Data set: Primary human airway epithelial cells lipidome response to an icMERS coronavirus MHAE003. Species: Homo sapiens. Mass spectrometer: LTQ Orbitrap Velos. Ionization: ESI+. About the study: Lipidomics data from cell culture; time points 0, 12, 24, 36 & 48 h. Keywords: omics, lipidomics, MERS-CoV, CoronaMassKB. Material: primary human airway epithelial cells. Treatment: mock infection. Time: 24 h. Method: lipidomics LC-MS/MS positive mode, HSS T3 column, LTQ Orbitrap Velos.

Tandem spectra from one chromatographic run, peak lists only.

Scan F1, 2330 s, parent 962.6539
-----
945.7045|28
944.9465|53
927.2749|22
919.7296|20
900.8351|36
878.8158|30
877.7920|100
875.7802|18
860.1580|40
852.7167|18
851.7120|44
780.7318|21
699.7983|73
283.2984|28
-----

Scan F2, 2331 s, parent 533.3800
-----
516.5570|5
515.5934|30
514.7410|8
497.6998|5
475.5782|13
474.4921|100
473.5316|82
417.7340|3
-----

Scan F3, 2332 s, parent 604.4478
-----
587.7152|24
586.6468|48
585.7544|12
568.7227|7
559.6868|7
548.6052|9
547.7822|6
492.5428|20
491.5147|6
474.5534|12
473.5038|21
321.3871|6
265.3303|6
132.1177|100
-----

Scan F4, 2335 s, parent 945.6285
-----
473.5069|100
417.4142|30
361.3381|22
-----

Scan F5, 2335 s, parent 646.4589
-----
629.5927|20
628.5688|85
588.6471|6
586.7253|4
561.4347|4
548.8280|10
174.1537|100
156.1411|36
-----

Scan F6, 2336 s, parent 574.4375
-----
558.7410|19
557.7479|100
556.7897|44
530.6557|23
529.5952|14
519.5875|15
518.6641|20
517.5588|27
516.8162|14
515.6073|18
501.3747|15
475.5341|59
474.5456|65
473.4972|24
-----

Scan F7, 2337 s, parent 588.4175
-----
579.7400|22
571.6078|28
570.7859|72
569.7356|32
545.6882|13
544.6556|18
543.6138|17
542.7257|13
532.6367|14
530.5493|86
529.6328|22
528.7874|22
528.0047|33
473.5135|100
-----

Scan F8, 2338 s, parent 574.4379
-----
557.6606|14
556.6608|25
555.7370|9
539.7222|19
538.6544|10
530.5075|10
529.5859|20
518.5675|16
517.7210|10
516.7000|41
511.5855|12
475.5827|69
474.5761|100
293.0609|7
-----

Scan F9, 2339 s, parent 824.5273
-----
815.9020|23
807.7345|39
806.7252|100
788.9443|19
781.8368|22
767.1970|22
765.8049|92
762.6062|10
739.7507|16
737.7921|12
641.7020|15
639.8243|24
542.5948|11
184.1910|19
-----

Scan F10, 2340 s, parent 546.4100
-----
538.2659|4
529.5610|46
528.6742|22
527.6979|10
511.5774|3
503.5703|3
490.5620|3
489.7038|6
488.6913|3
486.6882|4
474.5442|15
473.5230|100
472.7848|7
-----

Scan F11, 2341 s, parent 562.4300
-----
545.4763|8
544.5596|56
543.6761|21
518.4652|7
504.5902|6
502.5751|7
501.6886|8
477.5133|8
476.4924|10
475.4673|21
474.4466|18
473.3779|15
467.2143|100
390.4263|7
-----

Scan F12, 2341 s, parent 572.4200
-----
514.3444|3
473.3174|16
417.2549|17
361.1926|5
100.1121|100
-----

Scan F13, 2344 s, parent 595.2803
-----
578.2974|100
576.8329|6
322.0959|18
239.2625|24
-----

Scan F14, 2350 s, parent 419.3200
-----
401.4771|40
363.2884|33
362.3640|6
359.4319|3
307.3280|4
293.2387|70
279.3339|4
275.1909|100
273.9523|4
261.2427|4
167.1638|24
149.0531|17
127.0752|66
-----

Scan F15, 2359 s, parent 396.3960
-----
380.2714|11
379.3325|100
364.7392|12
347.6593|4
336.3491|24
250.3015|12
192.2314|7
179.1254|6
151.0110|4
-----

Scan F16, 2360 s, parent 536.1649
-----
415.0363|19
359.0288|15
344.9764|34
341.0173|6
326.9649|4
299.0618|100
281.0511|54
239.0947|8
225.0428|8
223.0637|9
221.0840|10
167.0554|22
149.0449|60
-----

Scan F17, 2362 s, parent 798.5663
-----
781.5903|5
780.7863|66
764.9094|5
755.8385|6
740.8923|4
739.7781|18
657.8229|4
615.8193|5
534.6458|3
522.7219|4
516.5077|4
409.3536|4
184.1161|100
-----

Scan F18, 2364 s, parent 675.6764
-----
671.7003|5
540.3865|5
535.2224|5
443.2387|5
425.8100|6
338.3419|23
321.3124|7
252.1096|5
188.2151|5
185.0770|16
184.0732|100
171.8837|6
106.9110|7
95.0855|7
-----

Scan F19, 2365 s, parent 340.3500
-----
199.2380|77
177.2182|51
150.1541|55
149.1036|55
139.1430|47
135.1650|50
111.1424|100
-----

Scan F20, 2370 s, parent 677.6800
-----
666.7503|14
666.1400|29
660.7238|22
659.7160|100
647.7438|15
641.7215|13
621.5817|27
619.8152|28
617.6507|20
614.5408|25
590.6775|12
554.6297|12
553.6541|98
341.2560|38
-----

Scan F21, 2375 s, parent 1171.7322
-----
1153.9948|100
1140.9131|34
1130.5879|29
1095.9061|43
1029.9016|28
1026.0022|45
1013.2482|48
993.8502|68
943.7487|29
836.9751|40
793.6855|45
738.6434|42
613.0352|29
256.3138|32
-----

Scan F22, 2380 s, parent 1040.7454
-----
1023.9307|22
531.5885|3
387.3446|4
255.3068|100
227.2705|60
-----

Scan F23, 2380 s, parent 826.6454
-----
696.2935|6
641.5100|52
637.2985|8
628.0540|7
551.9619|6
504.9445|6
429.1735|6
347.0725|6
316.9870|5
286.9902|23
284.3311|100
207.9980|20
184.0735|76
106.9071|9
-----

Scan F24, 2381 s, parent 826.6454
-----
809.7277|9
808.7743|52
783.7065|7
768.5931|13
767.7812|25
739.7546|21
696.7690|7
685.7507|11
641.7350|100
521.6675|8
489.3636|86
433.4789|15
287.1003|8
285.2617|8
-----

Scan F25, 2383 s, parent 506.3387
-----
488.6594|100
487.6926|15
474.7563|6
470.7305|10
461.6519|6
460.7842|9
459.6915|4
450.4665|8
449.4894|4
443.2231|4
418.3945|5
380.6732|4
373.7135|8
169.1201|5
-----

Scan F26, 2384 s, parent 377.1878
-----
321.2827|100
-----

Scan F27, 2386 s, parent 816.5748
-----
799.8475|7
798.7805|100
782.8488|38
780.8440|14
702.6927|6
675.7878|3
662.6936|9
631.7406|26
184.1198|7
-----

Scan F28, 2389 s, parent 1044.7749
-----
1027.9957|15
387.4374|6
359.2592|4
271.2690|6
256.2225|5
255.2559|100
228.0028|3
227.2068|54
-----

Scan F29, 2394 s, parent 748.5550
-----
731.7599|100
730.8611|23
730.1147|5
487.5437|3
255.3138|13
184.1227|14
-----

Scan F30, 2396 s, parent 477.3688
-----
468.9929|10
460.5049|100
458.4919|37
442.4440|15
431.6758|20
421.4770|86
416.9057|11
405.6575|15
403.4129|14
393.4259|12
389.3316|15
379.4423|14
337.3690|24
334.3634|10
-----

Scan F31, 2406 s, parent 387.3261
-----
331.3466|5
219.2457|7
201.2535|100
173.1609|6
-----

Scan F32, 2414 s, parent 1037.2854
-----
1021.1868|24
1020.0908|100
1018.9415|21
1001.9824|26
978.1105|13
974.8013|18
974.0560|19
964.7589|12
952.7094|77
949.8456|12
917.9037|15
876.0826|29
875.2388|18
497.0830|13
-----

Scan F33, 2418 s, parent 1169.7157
-----
1153.2052|100
1151.9961|72
1131.4783|54
1082.9280|45
1077.7394|57
1068.8356|60
1040.2137|65
1028.1245|53
925.8380|61
897.8971|49
895.0277|58
878.8857|92
829.7103|47
309.3474|57
-----

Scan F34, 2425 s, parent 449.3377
-----
432.5217|6
431.5138|100
407.4805|3
393.4515|5
365.3875|4
323.3829|4
123.1583|4
-----

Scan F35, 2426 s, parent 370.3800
-----
353.0435|5
352.3593|11
329.0078|7
328.0817|4
325.3365|8
310.9972|5
300.3264|7
282.3166|5
268.9489|4
195.0359|100
116.9680|14
111.1173|3
97.1012|4
95.0858|4
-----

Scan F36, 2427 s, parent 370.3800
-----
353.3668|82
335.3145|9
329.1275|100
327.3312|8
326.4037|20
312.3479|13
311.3138|22
310.2813|37
295.1271|8
268.7390|15
203.2610|7
195.2504|24
118.1445|7
113.1384|7
-----

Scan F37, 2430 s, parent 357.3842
-----
348.8669|23
340.3940|78
322.2874|23
321.3044|15
315.1009|18
313.2933|68
311.2384|17
273.2550|21
269.1476|20
245.2462|100
231.2821|46
191.2466|14
133.1254|16
115.1524|34
-----

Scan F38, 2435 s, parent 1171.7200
-----
1154.1405|74
1142.3191|44
1135.5350|99
1127.5393|51
1086.9595|38
1069.4856|83
1010.1029|28
898.6460|57
881.7954|41
880.0690|100
844.9474|31
653.5049|43
576.7872|35
574.5116|28
-----

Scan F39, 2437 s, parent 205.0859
-----
163.9977|57
163.1634|72
153.0831|74
146.9581|100
146.1570|60
137.1447|93
122.9550|75
104.1288|26
-----

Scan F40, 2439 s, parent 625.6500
-----
608.3927|52
607.4991|51
590.4360|9
589.5477|8
580.5232|14
569.4849|100
567.5865|24
565.7069|11
562.6011|10
513.4785|9
489.5535|9
369.2808|8
343.3900|12
269.3007|9
-----

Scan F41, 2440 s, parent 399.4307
-----
382.4153|9
381.4710|50
325.2129|3
311.3743|4
299.2850|100
273.2766|26
255.2372|33
241.2304|4
232.1043|3
231.2029|31
199.1506|12
129.1067|6
-----

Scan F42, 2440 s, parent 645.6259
-----
630.4890|24
598.5114|66
542.4489|30
533.3880|100
532.3807|22
513.0332|8
491.3871|28
463.8632|9
318.2412|9
305.2529|11
286.2621|8
269.7089|8
214.9140|8
133.0845|13
-----

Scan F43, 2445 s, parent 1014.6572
-----
997.9470|7
996.8770|6
979.1130|3
852.8669|55
852.2021|9
690.8395|20
689.8428|3
529.6198|4
528.6455|100
510.5793|14
492.8045|4
-----

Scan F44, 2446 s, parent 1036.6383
-----
875.8463|29
874.8419|100
-----

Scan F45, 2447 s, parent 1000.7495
-----
983.9268|12
387.4032|6
359.4235|5
299.3587|4
271.3177|5
255.3137|100
228.1661|3
227.2610|53
-----

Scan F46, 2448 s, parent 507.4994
-----
499.6705|36
499.0248|100
498.0878|9
490.5264|13
477.5152|6
472.8750|5
461.7940|8
460.7197|12
449.7858|6
447.4867|12
433.4537|5
385.1865|6
300.8832|5
225.2300|5
-----

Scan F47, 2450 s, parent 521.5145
-----
505.3040|4
504.5617|36
503.6024|100
489.6588|4
486.5296|6
485.6654|14
477.7181|7
476.7660|5
475.5773|7
462.3075|5
445.3965|4
436.4438|5
435.6509|4
209.2622|4
-----

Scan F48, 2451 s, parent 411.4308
-----
395.3185|12
394.3762|100
382.7097|24
379.4526|13
370.4374|10
369.2947|62
355.6717|68
347.8433|14
326.8137|18
323.3605|10
298.3367|12
217.2061|14
127.1287|15
123.1014|15
-----

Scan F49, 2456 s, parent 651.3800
-----
651.3810|7
595.3177|40
539.2548|100
483.1929|15
185.0769|4
184.0733|15
-----

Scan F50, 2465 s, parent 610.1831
-----
418.9946|10
415.0362|10
400.9845|11
355.0695|100
344.9763|6
299.0615|26
285.0094|38
281.0509|13
239.0945|18
221.0839|27
167.0551|7
149.0447|19
-----

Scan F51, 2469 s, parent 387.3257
-----
369.4238|7
331.3010|6
219.1935|9
201.1539|100
173.1600|11
-----

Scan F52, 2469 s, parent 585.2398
-----
568.2528|100
566.9214|7
340.0771|14
211.2327|17
-----

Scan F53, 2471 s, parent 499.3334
-----
499.3337|18
443.2709|100
387.2086|12
-----

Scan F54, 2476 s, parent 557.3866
-----
548.7908|17
540.4976|41
539.5897|100
538.5825|34
521.7068|12
511.5866|8
501.5172|78
499.5134|21
497.5476|18
493.8350|8
472.0835|9
445.4526|9
437.3049|7
371.4258|11
-----

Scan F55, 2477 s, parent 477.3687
-----
469.8190|3
468.5742|4
460.4929|26
459.5491|100
458.7117|7
441.5183|9
435.4880|4
421.3516|14
401.4677|4
392.8172|4
365.2797|6
207.2237|4
193.0683|4
151.1416|5
-----

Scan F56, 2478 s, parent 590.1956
-----
590.1950|100
504.6843|4
487.8645|4
345.3228|4
319.9671|4
317.1384|4
225.0750|4
133.0862|6
112.1081|4
95.0864|3
-----

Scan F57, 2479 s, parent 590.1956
-----
573.6147|100
572.7040|30
571.8606|32
562.6649|4
560.3672|3
533.7319|6
531.4874|8
530.0933|9
518.5448|5
505.8754|4
505.0332|5
469.5462|3
447.6898|5
-----

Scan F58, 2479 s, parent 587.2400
-----
571.3995|4
570.3994|100
569.7583|40
568.8129|13
545.5640|3
531.6418|3
531.0394|3
527.9085|5
499.4915|4
342.1967|12
341.2941|5
-----

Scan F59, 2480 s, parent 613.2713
-----
596.5087|16
595.6476|63
594.7596|17
580.3328|20
569.5330|10
557.5695|18
556.7036|10
555.6445|14
539.5921|7
528.6751|6
358.2431|87
357.2251|100
356.2065|68
355.2168|44
-----

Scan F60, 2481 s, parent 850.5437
-----
833.7458|11
832.8511|67
814.8358|23
805.7993|12
791.7732|37
790.8412|19
790.2109|15
774.9189|12
765.6149|17
763.7557|100
749.9126|13
665.7155|29
566.4794|17
287.0783|25
-----

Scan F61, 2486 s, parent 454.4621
-----
454.4624|49
436.4146|4
422.3980|6
308.3312|9
267.2680|19
239.2371|18
211.2053|11
183.1741|23
144.1213|28
143.1178|100
123.1168|5
109.1011|6
100.0759|7
95.0858|5
-----

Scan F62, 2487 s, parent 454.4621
-----
437.5087|100
419.4988|4
409.4907|9
398.4841|4
394.3919|9
393.3346|3
380.6734|3
143.1359|13
-----

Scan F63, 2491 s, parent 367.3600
-----
350.1980|100
348.7100|26
339.8321|10
331.6886|35
322.7309|15
308.7802|10
307.6725|17
281.7077|20
177.1975|15
165.1896|16
129.0422|20
-----

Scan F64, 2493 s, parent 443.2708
-----
387.3580|100
-----

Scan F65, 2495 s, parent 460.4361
-----
452.1233|3
443.3831|18
442.5324|19
441.7705|7
411.6561|4
404.4087|9
403.4747|6
400.4600|6
397.4098|5
377.6542|4
343.6663|3
131.1257|100
125.1682|5
113.0645|20
-----

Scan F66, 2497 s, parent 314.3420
-----
298.2599|100
271.9991|24
268.8464|64
251.9469|27
222.1690|37
213.0762|39
175.0862|36
158.1392|16
84.9453|32
83.0912|11
-----

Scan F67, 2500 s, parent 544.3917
-----
499.3337|21
443.2709|100
387.2084|14
-----

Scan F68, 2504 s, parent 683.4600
-----
624.4375|100
588.4800|5
500.4448|97
478.4638|6
469.7430|6
370.4057|37
314.3412|33
252.9097|6
219.1482|5
156.8832|7
155.0096|7
146.9819|18
138.1744|6
100.1110|6
-----

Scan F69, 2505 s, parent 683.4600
-----
666.6081|16
665.7003|18
664.8517|5
637.8451|3
625.6978|8
624.6603|100
623.6503|7
585.8712|4
552.8895|3
500.6709|3
449.4471|5
-----

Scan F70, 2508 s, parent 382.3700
-----
356.1843|85
349.3271|73
327.3145|96
321.7613|100
254.2579|62
221.7557|69
213.1103|65
183.1975|83
163.2008|72
139.0564|88
-----

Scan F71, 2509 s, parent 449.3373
-----
433.2654|30
432.2488|100
406.6987|22
404.3897|23
392.2538|50
390.3394|37
389.3762|83
281.3397|30
249.2179|23
235.2427|39
227.2573|23
225.0514|22
179.1606|31
137.1612|27
-----

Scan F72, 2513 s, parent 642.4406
-----
625.6273|97
624.7002|11
607.5837|8
520.5737|3
519.4824|100
517.9343|3
501.5485|38
413.4728|12
-----

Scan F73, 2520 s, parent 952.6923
-----
935.9454|23
935.0132|4
515.5385|3
487.4887|4
256.0666|9
255.3134|100
-----

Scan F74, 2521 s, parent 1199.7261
-----
1182.0613|100
1168.4108|24
1141.9542|31
1114.8630|33
1087.9402|38
943.9890|24
908.9563|53
887.8218|37
865.8148|42
839.7698|42
833.6476|28
791.4598|27
635.6323|31
569.3623|25
-----

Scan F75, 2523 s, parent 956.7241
-----
939.9531|10
938.9225|4
387.3902|5
359.2452|5
299.3538|4
271.3390|4
256.1370|5
255.2768|100
227.2530|70
-----

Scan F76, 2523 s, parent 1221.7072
-----
1221.7089|97
1018.6291|26
856.5750|100
730.2368|3
388.1215|9
226.0683|3
-----

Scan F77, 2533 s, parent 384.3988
-----
366.3730|23
356.3540|8
354.3716|5
338.3414|8
326.3385|12
323.3310|100
272.2948|7
224.2371|4
103.0754|43
97.1010|3
-----

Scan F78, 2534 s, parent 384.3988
-----
349.3712|19
337.3710|100
335.3996|8
325.3839|21
321.0020|17
295.6768|9
280.9767|11
267.3346|8
229.7976|9
226.2556|8
203.1954|9
193.0856|13
154.1021|10
153.1974|7
-----

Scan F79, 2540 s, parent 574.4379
-----
557.6737|18
556.6767|29
555.7265|20
542.7479|13
537.9351|7
529.5986|7
518.7365|13
516.6620|7
514.6989|6
511.6631|7
487.5652|100
461.6570|32
320.3860|7
149.1796|9
-----

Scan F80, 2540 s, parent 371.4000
-----
371.4045|19
353.0439|4
343.3762|3
329.0074|10
310.9966|8
268.9499|6
195.0358|100
116.9680|13
-----

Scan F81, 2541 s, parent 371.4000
-----
356.1489|5
355.2229|100
330.3799|5
329.1141|68
311.2217|5
295.2112|7
283.3444|5
259.2282|25
253.1581|5
195.1805|18
147.1059|4
129.1450|7
-----

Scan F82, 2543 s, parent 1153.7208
-----
1135.8319|49
1123.5898|54
1098.2461|72
1094.9247|100
1069.5524|50
896.8372|53
888.8771|47
885.8602|52
841.6910|81
819.7518|71
805.9347|67
775.6472|60
665.7510|54
552.0437|47
-----

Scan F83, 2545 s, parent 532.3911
-----
487.3331|54
431.2710|100
375.2082|64
-----

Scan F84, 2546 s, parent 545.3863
-----
529.5386|76
528.6037|32
527.6710|23
510.6129|6
501.4946|8
490.5484|6
489.5139|9
488.5150|9
487.3998|100
483.7958|4
461.4966|4
434.4430|5
433.3878|7
221.2677|6
-----

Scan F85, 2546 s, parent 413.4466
-----
357.1477|28
354.3737|55
347.1786|21
344.9740|40
311.2942|37
258.8930|23
256.1780|25
206.9896|26
133.8842|28
106.9837|23
103.0754|100
-----

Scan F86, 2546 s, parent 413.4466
-----
398.4880|12
397.4091|93
396.4541|100
385.7665|5
379.3967|15
371.3535|7
356.4081|12
336.9054|14
326.8663|18
302.6711|6
298.3050|7
286.2798|6
227.2398|5
169.9417|5
-----

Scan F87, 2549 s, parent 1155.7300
-----
1138.0510|100
1114.4761|28
1097.8744|24
1052.9423|24
1036.0017|20
998.3602|27
873.9393|27
851.7693|22
840.8838|21
819.9460|19
810.5427|20
789.8778|33
782.5138|20
765.8973|23
-----

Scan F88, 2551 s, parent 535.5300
-----
519.2696|100
517.6692|34
503.3083|37
499.6013|4
490.5490|13
489.5576|4
479.4644|56
477.4774|4
475.5829|8
423.3799|4
299.3741|9
281.1967|20
-----

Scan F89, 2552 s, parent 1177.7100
-----
1177.7076|9
1133.7188|10
886.6130|100
885.6104|44
884.6088|15
-----

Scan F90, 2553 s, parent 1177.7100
-----
1160.0129|6
886.8662|100
885.9535|50
884.9323|16
-----

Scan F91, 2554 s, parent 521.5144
-----
504.5341|25
493.2536|4
491.6957|28
490.9311|4
485.6681|8
479.7592|4
465.5267|12
463.4568|8
461.4528|7
266.2872|4
264.3325|100
237.2634|11
-----
